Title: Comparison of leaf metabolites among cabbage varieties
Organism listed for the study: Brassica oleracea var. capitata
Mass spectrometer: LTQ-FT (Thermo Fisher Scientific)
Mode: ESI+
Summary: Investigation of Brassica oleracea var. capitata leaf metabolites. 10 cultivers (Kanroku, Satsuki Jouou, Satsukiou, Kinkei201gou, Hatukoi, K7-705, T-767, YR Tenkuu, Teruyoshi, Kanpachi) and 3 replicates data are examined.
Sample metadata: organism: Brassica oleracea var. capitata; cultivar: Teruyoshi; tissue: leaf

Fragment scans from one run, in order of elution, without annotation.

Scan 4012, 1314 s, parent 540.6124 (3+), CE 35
               Mass  Relative intensity
           167.5064                  14
           251.0366                  18
           352.5710                  19
           378.4080                  11
           399.3931                  13
           411.4533                  10
           460.5023                  12
           475.3178                  10
           491.2043                  16
           497.8836                  12
           504.4024                  17
           505.1222                  11
           509.7390                  72
           522.4142                  14
           523.3815                  22
           679.8572                  14
           736.3813                 100
           736.9904                  19

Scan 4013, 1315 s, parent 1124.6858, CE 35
               Mass  Relative intensity
           863.5879                   2
           864.6432                   2
           898.7788                   2
           949.7488                   1
           994.5603                   8
           995.5897                   7
          1037.6919                   3
          1038.6735                   3
          1061.7845                   1
          1062.7842                   1
          1065.6312                  86
          1066.6045                 100
          1067.6340                   2
          1095.7308                   3
          1096.6843                   4
          1105.6746                  20
          1106.6630                  24

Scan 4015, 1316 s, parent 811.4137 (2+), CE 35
               Mass  Relative intensity
           665.7828                   5
           666.5981                  12
           680.1619                  44
           681.0528                  11
           722.7433                  13
           736.6965                 100
           737.5421                  20
           788.1465                  17
           789.0405                   5
           793.0446                   7
           794.0082                   7
          1065.5796                   5
          1066.5242                   5
          1164.5444                  14
          1165.5244                  16
          1166.5178                   4
          1221.6558                   5
          1222.6809                   6

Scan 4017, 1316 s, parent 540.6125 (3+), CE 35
               Mass  Relative intensity
           286.1803                  29
           296.2346                  19
           318.3336                  20
           370.2662                  22
           378.6014                  59
           436.3794                  28
           441.0085                  47
           450.1467                  24
           460.3328                  25
           478.6741                  35
           507.3951                  18
           509.8073                  33
           512.3120                  24
           512.9329                  23
           523.0630                 100
           523.7785                  42
           524.5042                  23
           582.9128                  45

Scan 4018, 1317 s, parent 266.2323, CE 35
               Mass  Relative intensity
           130.9756                   3
           136.0526                  20
           137.1095                  10
           166.0402                  16
           167.1020                   9
           173.9660                  12
           187.0343                   3
           194.8656                   4
           202.1110                  80
           203.2060                   3
           218.0607                   6
           223.0399                   6
           225.1213                   3
           237.9762                 100
           239.0139                   4
           248.1752                  12
           249.1003                  21
           251.1109                  58

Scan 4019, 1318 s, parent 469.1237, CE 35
               Mass  Relative intensity
           162.1241                   3
           179.1116                  13
           196.0156                   2
           199.2276                   2
           220.0276                   4
           221.0125                   4
           237.0952                   5
           256.0704                   3
           264.8855                   6
           274.2515                   1
           306.1184                   8
           308.0811                   4
           323.1635                  26
           340.0200                 100
           394.0897                  15
           451.1843                   4

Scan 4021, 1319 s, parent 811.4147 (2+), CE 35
               Mass  Relative intensity
           666.1295                  12
           680.0750                  45
           681.0607                  13
           722.6308                  11
           723.5820                   5
           736.6484                 100
           737.5026                  23
           788.1642                  15
           788.9866                   6
           793.2214                   4
           794.1322                   5
           801.8311                   4
           994.4858                   4
          1065.5635                   6
          1164.5605                  14
          1165.5630                  10
          1221.5869                   6
          1222.5171                   5

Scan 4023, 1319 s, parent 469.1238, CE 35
               Mass  Relative intensity
           162.1016                   4
           179.1499                  13
           196.1063                   4
           199.1398                   1
           220.1292                   3
           221.1166                   3
           237.0745                   4
           256.0896                   2
           264.9804                   6
           274.1333                   2
           306.1723                   7
           308.0968                   4
           323.1310                  22
           340.1133                 100
           394.1107                  15
           451.2676                   3

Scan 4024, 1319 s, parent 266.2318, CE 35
               Mass  Relative intensity
           136.1063                   5
           137.1664                   4
           138.0531                   2
           166.1050                  12
           167.1095                   5
           174.0466                   6
           195.1779                   1
           202.0244                  55
           202.7608                   2
           209.9562                   1
           223.1614                   2
           225.0849                   2
           229.9888                   1
           238.0840                 100
           239.1872                   1
           248.0175                   6
           249.1250                   6
           251.0762                  17

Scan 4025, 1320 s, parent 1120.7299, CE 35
               Mass  Relative intensity
           442.8248                  18
           586.5193                  16
           654.3175                  27
           655.3505                  12
           666.0081                  12
           767.3417                  16
           834.2410                  15
           877.6335                  17
           890.0210                  12
           922.8096                  13
           964.8079                  21
           989.7625                 100
           994.9639                   8
          1014.2428                  24
          1062.3462                  13
          1077.6310                  21
          1084.2526                  34
          1093.8936                   9

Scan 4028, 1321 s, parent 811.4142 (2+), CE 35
               Mass  Relative intensity
           666.5869                  11
           680.1884                  39
           681.0089                  11
           722.6921                  13
           723.5469                   4
           727.8694                   3
           736.8758                 100
           737.9102                   4
           788.4362                  21
           793.8339                   4
           801.8809                   5
          1065.4944                   4
          1066.5192                   6
          1164.5891                  10
          1165.5630                  15
          1166.6194                   5
          1221.3938                   3
          1222.6127                   6

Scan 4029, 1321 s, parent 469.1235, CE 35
               Mass  Relative intensity
           162.0725                   3
           179.0617                  15
           195.9898                   3
           199.2199                   1
           220.0741                   3
           221.0933                   2
           237.0854                   5
           256.1724                   1
           264.9402                   6
           306.1365                   6
           308.1304                   5
           323.0875                  22
           340.0276                 100
           394.0818                  18
           451.0443                   2

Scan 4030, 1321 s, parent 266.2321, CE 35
               Mass  Relative intensity
           135.9720                   3
           138.1022                   5
           166.1148                  13
           167.1196                   7
           174.0743                   3
           175.0088                   2
           177.0186                   2
           202.0824                  63
           221.0816                   6
           222.9588                   8
           224.7634                   4
           228.2338                   2
           238.0748                 100
           239.1064                   3
           248.1221                  15
           249.0332                  10
           250.1366                  13
           251.0797                  30

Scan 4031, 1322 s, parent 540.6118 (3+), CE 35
               Mass  Relative intensity
           340.9526                   6
           358.2078                  11
           420.4954                   5
           475.2736                  13
           481.9437                   6
           484.2456                  13
           491.8226                  32
           504.0333                   5
           522.2717                  10
           556.3231                   8
           566.4788                   6
           664.2601                  12
           666.2039                   7
           736.5601                 100
           737.4576                   8
           808.6025                   8
           937.4706                   7
           994.5955                  18

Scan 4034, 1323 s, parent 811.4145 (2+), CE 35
               Mass  Relative intensity
           666.2134                  15
           680.1537                  53
           681.1096                  10
           722.7182                  14
           736.6791                 100
           737.4796                  22
           787.8149                   5
           788.5033                  15
           793.1487                   7
           794.1703                   5
           801.6703                   6
          1065.4612                   5
          1066.5289                   5
          1164.5498                  12
          1165.5808                  16
          1166.5530                   4
          1221.6442                   5
          1222.5688                   6

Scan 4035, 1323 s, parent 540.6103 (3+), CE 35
               Mass  Relative intensity
           217.1637                  24
           285.3765                  20
           335.4409                  50
           338.9443                  21
           340.2399                  36
           346.1401                  26
           407.1957                  24
           434.1147                  46
           450.2489                  37
           456.6656                  18
           479.3724                  31
           481.1890                  59
           495.1430                  38
           498.4959                  20
           522.7341                 100
           523.3763                  26
           525.7422                  22
           572.2616                  30

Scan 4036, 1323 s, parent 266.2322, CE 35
               Mass  Relative intensity
           137.1384                   1
           166.1393                  11
           167.0954                   5
           174.1682                   5
           192.1440                   2
           201.9836                  53
           203.0275                   2
           223.0840                   2
           237.9439                 100
           239.1779                   2
           240.0769                   2
           248.0789                  17
           249.0572                  52
           249.9878                   6
           251.0307                  29

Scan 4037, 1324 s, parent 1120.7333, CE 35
               Mass  Relative intensity
           739.2311                  16
           762.0306                  10
           789.7385                   9
           796.3894                  12
           858.1621                  10
           876.1753                   9
           877.9288                  20
           890.0345                  14
           970.8527                  15
           989.9502                 100
          1007.5927                  15
          1010.8105                  31
          1046.7048                   9
          1061.1931                  12
          1077.6704                  16
          1088.4644                  10
          1093.7990                  11
          1102.0454                  20

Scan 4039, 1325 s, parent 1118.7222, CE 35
               Mass  Relative intensity
           911.9775                  49
           922.3781                  60
           956.2355                 100
          1069.7090                  83
          1091.5004                  23
          1100.4117                  49
          1104.5618                  56

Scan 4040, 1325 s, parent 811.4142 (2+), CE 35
               Mass  Relative intensity
           665.7651                   6
           666.5701                  10
           680.0897                  46
           680.9774                   8
           722.6125                  11
           727.6841                   4
           736.6185                 100
           737.4692                  20
           788.1712                  19
           793.2949                   6
           801.6644                   5
          1065.4661                   6
          1066.5146                   4
          1164.5670                  13
          1165.5813                  12
          1166.6516                   4
          1221.5599                   6
          1222.5776                   5

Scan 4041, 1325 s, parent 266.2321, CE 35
               Mass  Relative intensity
           137.1467                   2
           138.0829                   4
           166.1514                   7
           167.0943                   7
           168.0371                   2
           174.0897                   5
           175.0117                   3
           202.0910                  54
           203.1502                   3
           207.1940                   2
           221.1135                   5
           223.1240                   7
           238.0556                 100
           238.9586                   7
           248.0063                  16
           249.0638                  13
           250.0065                  10
           250.9456                  30

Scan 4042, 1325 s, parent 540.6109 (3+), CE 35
               Mass  Relative intensity
           327.4575                  31
           339.0226                  22
           340.3072                  29
           345.2916                  31
           350.5423                  25
           367.2267                  20
           369.8127                  29
           377.7674                  34
           413.2294                  12
           424.0770                  14
           458.5705                  55
           477.1830                  18
           501.3488                  17
           510.5624                  26
           518.8699                 100
           522.2864                  14
           801.2692                  20
           837.2061                  46

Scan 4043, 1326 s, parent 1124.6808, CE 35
               Mass  Relative intensity
           863.4935                   2
           864.6437                   2
           898.5547                   1
           899.5876                   1
           994.5608                   5
           995.6082                   8
          1037.6411                   2
          1038.6476                   4
          1062.7057                   1
          1065.6521                  64
          1066.6344                 100
          1067.7052                   1
          1095.7368                   2
          1096.6936                   4
          1105.6836                  15
          1106.6326                  25

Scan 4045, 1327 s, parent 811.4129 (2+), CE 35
               Mass  Relative intensity
           666.2571                  17
           680.1652                  47
           680.9777                  17
           723.0624                  10
           727.6285                   5
           728.6044                   4
           736.6632                 100
           737.4940                  23
           788.5043                  17
           793.3100                   7
           794.1462                   4
           801.7265                   4
          1065.4828                   6
          1066.4799                   5
          1164.5326                  15
          1165.6467                  16
          1166.6738                   4
          1222.5217                   8

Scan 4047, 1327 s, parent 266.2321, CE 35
               Mass  Relative intensity
           136.0153                   2
           138.0822                   1
           166.0201                  12
           167.0563                  10
           174.1353                   9
           201.9765                  52
           203.0591                   2
           209.9451                   2
           220.2601                   1
           221.0789                   2
           222.0732                   2
           223.1679                   5
           225.1436                   2
           238.0571                 100
           239.1797                   2
           248.1895                  12
           250.2564                   5
           251.0468                  25

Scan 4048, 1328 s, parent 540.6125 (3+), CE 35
               Mass  Relative intensity
           335.5835                   4
           339.3288                   4
           394.7858                   3
           491.3897                   7
           513.2713                   2
           521.9624                   6
           523.1748                   4
           532.0914                   7
           582.5991                   5
           599.9468                   3
           675.7396                   8
           679.8130                  11
           707.8498                   3
           718.3539                   3
           736.5143                 100
           797.4357                   2
           995.5222                   3
          1221.6451                   2

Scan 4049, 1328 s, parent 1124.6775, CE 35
               Mass  Relative intensity
           863.4706                   2
           864.4998                   2
           898.5332                   2
           899.5431                   1
           949.6954                   1
           994.5603                   5
           995.6572                   7
          1037.5957                   3
          1038.6979                   3
          1061.7471                   1
          1062.7533                   1
          1065.6667                  77
          1066.6479                 100
          1067.6086                   2
          1095.5792                   2
          1096.6495                   4
          1105.7194                  16
          1106.6721                  26

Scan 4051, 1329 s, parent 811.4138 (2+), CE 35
               Mass  Relative intensity
           666.0292                  16
           679.8672                  38
           680.4908                  47
           722.4072                  14
           723.0128                  11
           728.0845                   5
           736.3355                  69
           736.9571                 100
           788.0975                  33
           793.7213                  13
           802.1135                   7
           994.4106                   5
          1065.5292                  10
          1066.4783                   8
          1164.5300                  24
          1165.5647                  16
          1221.5962                   9
          1222.6301                   8

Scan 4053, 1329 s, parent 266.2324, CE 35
               Mass  Relative intensity
           136.1468                   3
           138.1493                   4
           166.0154                   8
           167.1827                   2
           174.0364                  10
           175.1003                   1
           195.1139                   3
           202.1013                  58
           203.0541                   2
           221.0284                   4
           222.2673                   2
           223.0622                   6
           238.0287                 100
           239.0288                   6
           246.1695                   1
           248.1622                  11
           249.1047                   8
           251.0637                  24

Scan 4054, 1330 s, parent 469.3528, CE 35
               Mass  Relative intensity
           162.2031                   7
           179.0475                  11
           199.0740                   3
           219.9118                   3
           220.9341                   3
           236.8841                   6
           256.0998                   3
           265.0852                   6
           306.0959                  11
           308.0363                   6
           323.1861                  24
           340.1086                 100
           387.8539                   2
           394.1572                  16
           412.9987                   3
           434.2551                  10
           451.0370                  10
           452.0371                   8

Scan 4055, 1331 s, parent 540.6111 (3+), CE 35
               Mass  Relative intensity
           307.0921                  31
           314.1357                  23
           357.5261                  33
           368.3170                  30
           395.0872                  23
           425.3480                  27
           458.8297                  29
           486.2738                  37
           491.2296                  22
           509.6943                  34
           522.6161                  61
           524.7334                  29
           626.8442                  25
           642.5234                  33
           665.9254                  34
           680.4591                  41
           719.0959                  23
           736.3188                 100

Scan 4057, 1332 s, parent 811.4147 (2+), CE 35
               Mass  Relative intensity
           666.0524                   9
           680.1287                  43
           680.9636                  10
           722.7376                  11
           728.0350                   6
           736.6411                 100
           737.4549                  24
           788.2181                  16
           793.2194                   5
           793.9878                   7
           801.8928                   6
          1065.4800                   7
          1066.5188                   5
          1164.5649                  11
          1165.6050                  13
          1166.6383                   4
          1221.6416                   5
          1222.6166                   5

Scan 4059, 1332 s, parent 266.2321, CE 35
               Mass  Relative intensity
           136.0947                   1
           138.1104                   3
           166.0307                  10
           167.1221                   6
           174.0121                   4
           202.0794                  48
           203.1292                   5
           208.9562                   2
           222.1649                   4
           222.9340                   3
           224.1896                   2
           234.1917                   1
           238.0555                 100
           239.2559                   3
           248.1154                  11
           248.9822                  12
           250.1699                   8
           251.0303                  37

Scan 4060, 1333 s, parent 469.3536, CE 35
               Mass  Relative intensity
           179.0971                  15
           219.9497                   4
           221.2384                   5
           235.0882                   5
           237.1254                  11
           264.9778                   6
           304.1545                   4
           306.2812                   6
           309.2182                   4
           323.1011                  34
           327.1651                   7
           340.1459                 100
           386.7544                   6
           394.0285                  12
           434.2113                   8
           451.1828                  14
           452.2127                   4
           460.1981                   6

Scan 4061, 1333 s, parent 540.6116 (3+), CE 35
               Mass  Relative intensity
           228.0111                  21
           279.3467                   9
           313.1987                  23
           339.1235                  12
           384.3108                  12
           392.4293                  36
           408.3177                   8
           409.0779                   8
           439.1343                  12
           441.8705                   9
           481.2532                  11
           494.2510                  18
           512.4672                  46
           523.2972                  17
           529.4542                  22
           658.3514                  36
           736.5510                 100
           777.5014                  10

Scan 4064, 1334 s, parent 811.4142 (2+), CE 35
               Mass  Relative intensity
           666.1999                  16
           679.7872                  31
           680.5085                  48
           722.3736                  10
           723.0605                  13
           727.6096                   8
           728.4072                   6
           736.3221                  52
           737.0226                 100
           788.1090                  24
           789.0289                  10
           793.7672                  10
          1065.4913                   7
          1066.5538                   8
          1164.5718                  18
          1165.5840                  16
          1221.5657                  10
          1222.6067                  10

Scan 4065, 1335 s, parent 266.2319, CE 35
               Mass  Relative intensity
           138.1560                   4
           166.1727                   8
           167.1798                   7
           174.1394                  10
           175.2205                   3
           191.0681                   2
           192.2229                   4
           197.2415                   2
           202.0474                  58
           220.2759                   3
           221.0506                   3
           222.2004                   3
           223.0201                   6
           225.0646                   2
           238.0187                 100
           239.0906                   4
           248.1400                  10
           251.0947                  27

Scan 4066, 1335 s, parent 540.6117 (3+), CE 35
               Mass  Relative intensity
           180.0674                  30
           259.2708                  16
           360.9678                  15
           377.9779                  53
           411.2485                  13
           419.3404                  21
           467.1448                  13
           472.0099                  35
           495.0624                  33
           508.5092                  11
           510.1959                  13
           512.4916                  20
           522.2969                  61
           526.0090                  47
           736.2437                 100
           736.9218                  33
           868.2629                  17
           948.0625                  33

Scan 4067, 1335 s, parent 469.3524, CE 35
               Mass  Relative intensity
           179.0480                   7
           223.0278                   4
           235.2073                   4
           265.1332                   6
           308.3853                   4
           323.1134                  31
           340.0488                 100
           355.7158                   4
           394.0900                  28
           397.1512                   4
           412.7522                   3
           428.0801                   7
           434.0628                   5
           441.7466                   6
           444.4976                   3
           451.1087                  22
           452.2292                   6
           454.7882                   4

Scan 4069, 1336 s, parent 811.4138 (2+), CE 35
               Mass  Relative intensity
           666.1174                  14
           680.0654                  50
           680.9849                  11
           722.3187                   6
           723.0128                   9
           728.2127                   5
           736.5867                 100
           737.4361                  21
           787.8817                  11
           788.5828                  12
           793.2872                   7
           802.0674                   5
          1065.5134                   6
          1066.5212                   4
          1164.5354                  15
          1165.5892                  10
          1221.6111                   7
          1222.6111                   4

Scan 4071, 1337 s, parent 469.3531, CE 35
               Mass  Relative intensity
           179.1167                   7
           264.7727                   3
           275.0985                   5
           281.8722                   4
           306.0529                   4
           322.9716                  28
           332.2683                  10
           340.1198                 100
           367.1130                   3
           372.3475                   3
           394.1549                  14
           398.4256                   4
           408.7455                   4
           412.8531                   4
           434.2278                   5
           439.1624                   4
           450.9899                  20
           452.3712                   8

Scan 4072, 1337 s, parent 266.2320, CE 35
               Mass  Relative intensity
            90.8656                   2
           166.1026                  12
           167.0344                   5
           175.1134                   2
           195.0933                   2
           202.0772                  62
           203.1427                   6
           220.1032                   2
           222.0240                   5
           222.8913                   5
           225.2338                   2
           230.1008                   2
           238.0372                 100
           239.1944                   3
           240.0505                   2
           242.7587                   2
           249.1558                  51
           251.0086                  34

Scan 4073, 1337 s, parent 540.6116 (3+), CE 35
               Mass  Relative intensity
           351.3243                  18
           378.3783                  43
           396.4153                  36
           402.3423                  42
           406.2906                  36
           467.6225                  27
           494.1796                  23
           495.4429                  29
           496.5238                  40
           510.1507                  26
           523.3476                  79
           526.8200                  24
           636.2776                  33
           680.1884                  72
           735.9810                 100
           736.6541                  66
           773.5549                  37
          1314.4047                  34

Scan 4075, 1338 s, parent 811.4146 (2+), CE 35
               Mass  Relative intensity
           666.4693                  13
           679.7711                  16
           680.3734                  41
           681.0428                  12
           722.8254                  14
           736.7504                 100
           737.4637                  31
           788.2061                  14
           788.8924                   4
           793.1993                   6
           793.9023                   5
          1065.4368                   5
          1066.5460                   7
          1164.5161                  12
          1165.5989                  16
          1166.7112                   5
          1221.6265                   5
          1222.6133                   7

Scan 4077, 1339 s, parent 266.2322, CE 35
               Mass  Relative intensity
           138.1059                   3
           166.1294                   4
           166.9787                   4
           174.0060                   4
           195.0303                   3
           202.0618                  56
           211.0261                   2
           212.1876                   2
           221.1702                   2
           221.9934                   2
           224.1647                   3
           225.0432                   5
           237.9801                 100
           248.1783                   9
           249.2168                  19
           250.0712                   6
           251.0232                  28
           256.9855                   4

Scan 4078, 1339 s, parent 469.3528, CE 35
               Mass  Relative intensity
           179.0362                  12
           289.3425                   5
           307.3676                   6
           310.1180                   5
           322.9745                  50
           339.4058                   9
           340.1211                 100
           345.1595                   4
           377.2412                   6
           394.1113                  15
           399.8001                   6
           412.6537                   4
           416.4633                   5
           422.8002                   6
           437.2354                   8
           451.1753                  24
           452.0873                   7
           460.1422                   9

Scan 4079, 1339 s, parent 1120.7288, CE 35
               Mass  Relative intensity
           653.7854                  17
           680.9498                   9
           748.3308                   7
           765.7239                   6
           778.7570                   7
           877.9875                  40
           904.3068                  16
           912.6854                   3
           940.2671                   5
           958.5385                   6
           964.4846                   7
           990.0664                 100
          1010.6987                  15
          1025.4973                  16
          1036.5544                   4
          1064.7625                   7
          1093.7915                   9
          1098.5684                   6

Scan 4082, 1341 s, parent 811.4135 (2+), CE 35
               Mass  Relative intensity
           666.1407                  15
           680.1480                  67
           681.0919                   9
           722.7418                  19
           736.3261                  47
           737.0162                 100
           788.2474                  23
           788.9669                  10
           793.6708                  16
           801.7067                   6
           994.4251                   5
           995.3520                   5
          1065.4309                   7
          1066.5587                   6
          1164.5856                  17
          1165.5991                  16
          1221.5521                   8
          1222.5547                   7

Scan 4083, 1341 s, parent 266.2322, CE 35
               Mass  Relative intensity
           138.0912                   3
           166.0542                  13
           167.1454                   4
           174.0397                   8
           175.0958                   5
           191.9800                   2
           202.0823                  63
           203.1844                   3
           210.0517                   1
           221.2287                   2
           222.8656                   2
           224.9949                   4
           238.0079                 100
           238.9395                   7
           248.2222                   8
           249.1087                  35
           250.0198                  10
           250.9086                  28

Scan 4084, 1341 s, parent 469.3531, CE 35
               Mass  Relative intensity
           179.0518                   5
           235.1025                   7
           237.1261                   4
           291.3513                   7
           306.1850                   5
           323.0929                  53
           337.6860                   4
           340.0117                 100
           340.7953                   4
           352.1608                   6
           353.0827                   6
           372.0542                   3
           394.1285                  13
           394.8469                  14
           433.0694                   4
           437.3943                  14
           451.9547                  17
           459.9558                   8

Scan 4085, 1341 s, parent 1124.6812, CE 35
               Mass  Relative intensity
           863.5198                   2
           864.4410                   2
           898.6134                   2
           899.6077                   2
           949.5859                   1
           994.6323                   7
           995.6731                   8
          1037.7751                   3
          1038.7153                   4
          1062.7430                   2
          1065.7032                  92
          1066.6450                 100
          1067.3796                   2
          1095.5494                   4
          1096.6536                   4
          1105.6575                  20
          1106.6360                  29

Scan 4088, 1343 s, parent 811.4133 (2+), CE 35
               Mass  Relative intensity
           666.0571                  12
           679.8541                  28
           680.5395                  36
           722.7065                  14
           736.6216                 100
           737.4612                  21
           788.2181                  19
           789.0570                   4
           793.1896                   6
           793.8822                   4
           801.8784                   6
          1065.4723                   8
          1066.4845                   4
          1164.5646                  15
          1165.5447                  13
          1166.5968                   5
          1221.5593                   5
          1222.5874                   5

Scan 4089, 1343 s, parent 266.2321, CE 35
               Mass  Relative intensity
           166.1274                   9
           167.1047                   4
           174.0747                   5
           175.0252                   2
           180.8470                   2
           198.0439                   2
           202.1275                  44
           204.2074                   1
           206.0480                   1
           223.0256                   3
           224.1848                   2
           224.9758                   2
           238.0156                 100
           238.9670                   2
           242.9497                   3
           248.0346                  11
           249.9558                   8
           251.0607                  41

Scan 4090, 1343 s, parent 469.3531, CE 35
               Mass  Relative intensity
           179.1632                   4
           210.8190                   5
           235.1429                   4
           259.9142                   4
           305.9845                   2
           307.1845                   4
           323.0670                  36
           340.0495                 100
           341.2893                   6
           353.0514                   2
           362.8919                   3
           371.1193                   3
           394.1931                   6
           405.1528                   6
           412.9087                   3
           425.3149                   3
           426.0485                   6
           451.1368                  15

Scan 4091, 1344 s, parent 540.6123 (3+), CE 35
               Mass  Relative intensity
           264.0002                  17
           279.3480                  19
           367.1671                  20
           420.2666                  19
           447.1837                  18
           472.1075                  59
           481.9506                  64
           487.9041                  66
           495.1797                  14
           496.5382                  28
           504.9666                  38
           522.0655                  35
           525.4731                  48
           533.3188                  29
           667.3535                  17
           736.3976                 100
           745.0280                  51
           801.4783                  25

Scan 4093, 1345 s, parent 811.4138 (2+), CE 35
               Mass  Relative intensity
           666.1423                  11
           679.8360                  14
           680.4685                  37
           722.7394                  13
           728.0451                   8
           736.7264                 100
           737.5316                  21
           788.2366                  16
           788.9429                   6
           793.1098                   7
           794.0762                   6
          1065.4802                   5
          1066.4988                   6
          1164.5444                  13
          1165.5369                  15
          1166.5222                   5
          1221.5818                   4
          1222.5918                   6

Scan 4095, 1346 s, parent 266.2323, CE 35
               Mass  Relative intensity
           138.1558                   2
           166.0801                   8
           166.9400                   8
           174.1201                   6
           175.1743                   5
           197.0187                   4
           202.0935                  49
           208.8913                   2
           218.0702                   2
           223.2566                   2
           236.2211                   2
           237.9988                 100
           238.9893                   3
           242.9223                   3
           248.3128                   8
           249.1835                  29
           250.0368                   8
           251.0372                  37

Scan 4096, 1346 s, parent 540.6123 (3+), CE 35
               Mass  Relative intensity
           243.1954                  52
           316.0936                  19
           330.5769                  18
           366.5241                  35
           404.7809                  20
           406.8828                  30
           420.4406                  29
           470.7437                  37
           471.8038                  50
           496.2617                  20
           510.2103                  28
           522.4295                 100
           528.7042                  99
           679.6581                  54
           722.4338                  73
           736.2510                  97
           771.2002                  72
           826.2455                  55

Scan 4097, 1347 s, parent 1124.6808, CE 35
               Mass  Relative intensity
           863.9271                   2
           864.7328                   2
           898.5669                   2
           899.5769                   1
           949.6130                   2
           994.6885                   5
           995.7133                   7
          1037.6431                   2
          1038.6387                   5
          1061.6606                   2
          1062.7859                   1
          1065.6351                  72
          1066.6172                 100
          1067.5575                   1
          1095.5916                   3
          1096.7510                   4
          1105.7206                  16
          1106.6813                  26

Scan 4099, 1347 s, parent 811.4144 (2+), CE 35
               Mass  Relative intensity
           666.0944                  14
           679.7774                  28
           680.4640                  55
           722.5908                  16
           736.3406                  57
           736.9871                 100
           787.8380                  12
           788.6818                  26
           793.1948                   8
           794.1213                   7
           802.1550                   7
           994.4130                   6
          1065.4281                   7
          1066.5802                   8
          1164.6232                  23
          1165.5959                  12
          1221.5166                   8
          1222.5872                   7

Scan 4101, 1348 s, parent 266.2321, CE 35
               Mass  Relative intensity
           138.0265                   4
           166.0437                   9
           166.9909                   8
           174.0591                   5
           194.9819                   3
           196.2369                   1
           202.0087                  45
           202.9957                   3
           220.1280                   2
           223.0406                   2
           225.0644                   2
           237.9395                 100
           238.9959                   2
           246.0148                   2
           248.0814                   7
           249.1085                  12
           250.2030                   6
           250.9648                  31

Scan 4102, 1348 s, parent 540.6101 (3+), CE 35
               Mass  Relative intensity
           311.0629                  10
           319.2066                  58
           406.3958                  14
           410.7825                  50
           424.5840                   9
           458.4779                  18
           477.2296                  23
           481.8508                  28
           485.1774                  19
           497.8320                  33
           505.0219                  14
           522.3094                  41
           523.4477                 100
           626.5349                  58
           627.6111                  35
           638.3846                  33
           736.4338                  42
           770.4526                  35

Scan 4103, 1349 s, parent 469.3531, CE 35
               Mass  Relative intensity
           211.0341                   3
           223.0140                   2
           234.9129                   2
           265.0127                   2
           283.0496                   2
           288.9976                   3
           323.2286                   6
           339.9507                 100
           351.2207                   4
           381.0289                   2
           394.1324                   5
           409.4002                   3
           410.1201                   2
           412.7577                   2
           423.0138                   6
           437.7783                   4
           451.0967                   6
           451.7942                   2

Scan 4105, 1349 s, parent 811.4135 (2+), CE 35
               Mass  Relative intensity
           665.8555                  11
           666.6296                  12
           679.7916                  48
           680.5036                  52
           722.6644                  21
           728.4443                   7
           736.3304                  95
           736.9877                 100
           788.0618                  29
           793.5085                  12
           801.6940                  11
           994.4639                   9
          1065.4719                  13
          1066.5343                   7
          1164.4995                  26
          1165.5034                  17
          1221.5986                  11
          1222.6653                   8

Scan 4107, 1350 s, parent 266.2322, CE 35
               Mass  Relative intensity
           119.0727                   1
           138.1568                   2
           166.0553                  10
           167.1520                   9
           173.9900                   8
           175.0032                   1
           195.1882                   1
           202.0931                  49
           203.1405                   6
           223.0059                   7
           224.9772                   5
           225.8641                   1
           238.0159                 100
           239.1255                   1
           248.3046                   8
           249.0719                  23
           250.2995                   7
           251.0558                  22

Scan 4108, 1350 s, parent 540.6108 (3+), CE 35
               Mass  Relative intensity
           283.9854                  17
           308.3659                  58
           317.0704                  18
           334.9667                  54
           378.5314                  41
           402.2125                  20
           419.2370                  17
           440.0977                  38
           449.8778                  22
           495.0574                  53
           497.8176                  69
           499.1008                  36
           504.5156                  21
           512.3029                  52
           521.4573                 100
           522.5289                  32
           523.2309                  32
           736.2541                  34

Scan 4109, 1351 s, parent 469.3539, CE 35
               Mass  Relative intensity
           210.9970                   3
           265.3208                   2
           306.2265                   2
           323.1318                   4
           339.9684                 100
           389.7892                   2
           390.9411                   2
           393.8824                   2
           408.9123                   3
           423.0219                   3
           425.0524                   2
           426.8438                   2
           438.8856                   3
           445.4826                   2
           451.1194                   5
           451.9837                   4
           453.2235                   3
           460.2490                   2

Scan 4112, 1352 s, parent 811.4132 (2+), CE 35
               Mass  Relative intensity
           666.1771                  15
           679.8580                  31
           680.5421                  44
           722.4424                   9
           723.0610                  13
           727.7812                   6
           736.3550                  52
           737.0280                 100
           788.2241                  23
           793.6304                  10
           801.8568                   8
          1065.5265                   8
          1066.5149                   5
          1164.5449                  17
          1165.4934                  17
          1166.6288                   5
          1221.6050                   7
          1222.5387                   7

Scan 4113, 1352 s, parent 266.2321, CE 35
               Mass  Relative intensity
           109.0310                   1
           138.0743                   2
           166.0962                  10
           167.1020                   5
           174.1576                   5
           174.8371                   2
           184.0260                   1
           202.0106                  52
           203.1059                   1
           208.0460                   1
           213.8802                   1
           222.0695                   2
           237.9208                 100
           248.0757                   7
           249.0121                  79
           250.2911                  11
           250.9514                  20
           257.0515                   2

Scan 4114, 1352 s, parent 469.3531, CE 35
               Mass  Relative intensity
           211.0736                   6
           237.0998                   3
           265.0296                   7
           290.8521                   1
           308.2521                   3
           322.8328                   4
           340.0617                 100
           340.7288                   2
           379.1420                   2
           381.2669                   3
           388.3229                   4
           394.1059                   5
           400.4878                   1
           412.3883                   4
           425.3044                   3
           427.8840                   3
           433.3772                   5
           450.9037                   5

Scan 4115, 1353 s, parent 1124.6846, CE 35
               Mass  Relative intensity
           863.5195                   3
           864.5568                   2
           898.5964                   2
           948.5348                   1
           949.5848                   2
           994.6176                   8
           995.6096                   8
          1037.6843                   4
          1038.6429                   4
          1061.6030                   2
          1062.6304                   2
          1065.6799                 100
          1066.6470                  98
          1067.6650                   1
          1095.6162                   4
          1096.6101                   3
          1105.6377                  20
          1106.6641                  23

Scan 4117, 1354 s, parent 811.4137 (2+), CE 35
               Mass  Relative intensity
           666.2025                  12
           679.8394                  29
           680.4995                  50
           722.7020                  15
           728.1557                   7
           736.3337                  48
           737.0212                 100
           788.1925                  25
           788.9655                   7
           793.1736                  11
           793.8571                   7
           994.5185                   5
          1065.4430                   7
          1066.5145                   6
          1164.5757                  13
          1165.5486                  18
          1221.5454                   6
          1222.5962                   9

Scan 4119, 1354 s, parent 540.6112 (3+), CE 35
               Mass  Relative intensity
           176.1643                  28
           218.1157                  34
           310.4382                  67
           314.7596                  90
           317.8859                  45
           328.1848                  27
           390.3699                  94
           394.0296                  24
           434.6239                  31
           440.2884                  67
           481.3101                  36
           484.4594                  65
           488.0931                  38
           507.1397                  37
           512.5044                  49
           522.2205                 100
           524.7429                 100
           731.2845                  79

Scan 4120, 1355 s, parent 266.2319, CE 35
               Mass  Relative intensity
           109.0614                   1
           138.0163                   4
           166.0527                  11
           167.1152                   6
           168.1329                   2
           174.0085                   8
           202.0680                  61
           202.9563                   3
           219.0943                   2
           222.1237                   2
           223.0779                   5
           230.1705                   2
           237.9531                 100
           238.9841                   5
           242.8839                   2
           249.0673                  23
           250.2606                  19
           251.0228                  25
